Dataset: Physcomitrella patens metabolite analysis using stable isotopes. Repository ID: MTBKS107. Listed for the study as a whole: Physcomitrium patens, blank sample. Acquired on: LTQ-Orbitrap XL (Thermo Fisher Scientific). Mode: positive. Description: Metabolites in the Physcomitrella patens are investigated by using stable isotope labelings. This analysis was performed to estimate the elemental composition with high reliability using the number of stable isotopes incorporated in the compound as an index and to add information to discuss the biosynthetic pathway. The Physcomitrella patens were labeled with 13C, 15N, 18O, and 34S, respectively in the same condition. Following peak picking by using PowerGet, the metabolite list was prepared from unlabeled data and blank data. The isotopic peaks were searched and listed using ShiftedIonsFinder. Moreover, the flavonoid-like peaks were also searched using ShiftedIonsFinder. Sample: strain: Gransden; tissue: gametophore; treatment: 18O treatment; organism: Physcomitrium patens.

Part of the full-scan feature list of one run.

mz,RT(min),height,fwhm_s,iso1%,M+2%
102.034,7.43,1.4e4,52,-,-
110.020,7.47,2.6e4,44,-,-
259.061,7.47,1.7e4,34,-,-
202.180,7.51,1.3e5,16,10,-
182.985,7.69,9.9e4,42,-,-
141.959,7.69,9.6e4,39,-,-
172.977,7.69,8.7e4,16,-,-
436.342,7.69,4.4e4,169,-,-
274.176,7.69,2.2e4,26,-,-
276.970,7.74,2.1e4,89,-,-
475.191,7.74,1.5e4,29,39,-
158.003,7.78,9.1e4,66,-,-
170.081,7.87,5.5e4,31,6,-
256.129,7.91,7.7e4,34,10,6
291.130,7.91,1.8e4,29,-,-
136.004,8.04,2.7e4,67,-,-
150.058,8.08,5.9e4,13,-,-
283.102,8.12,1.5e4,39,-,-
238.074,8.17,1.1e5,23,9,3
300.129,8.17,9.3e4,39,10,2
328.160,8.17,6.6e4,31,10,-
163.133,8.17,6.4e4,203,-,-
277.103,8.17,2.9e4,31,10,-
433.204,8.17,2.5e4,23,13,-
158.961,8.21,3.7e4,34,-,-
684.256,8.21,3.7e4,20,24,8
292.133,8.25,2.4e4,26,11,-
305.146,8.25,2.1e4,34,9,-
119.107,8.34,6.1e4,57,-,-
158.003,8.38,1.0e5,23,-,-
356.119,8.38,5.0e4,34,-,-
177.039,8.42,2.5e4,31,-,-
339.092,8.42,2.1e4,31,11,-
141.959,8.51,1.1e5,29,-,-
829.282,8.51,6.1e4,26,29,14
182.985,8.56,1.1e5,47,-,-
158.003,8.56,1.0e5,13,4,-
846.308,8.56,6.3e4,34,35,16
405.162,8.60,2.7e4,21,16,-
129.127,8.64,1.9e4,324,-,-
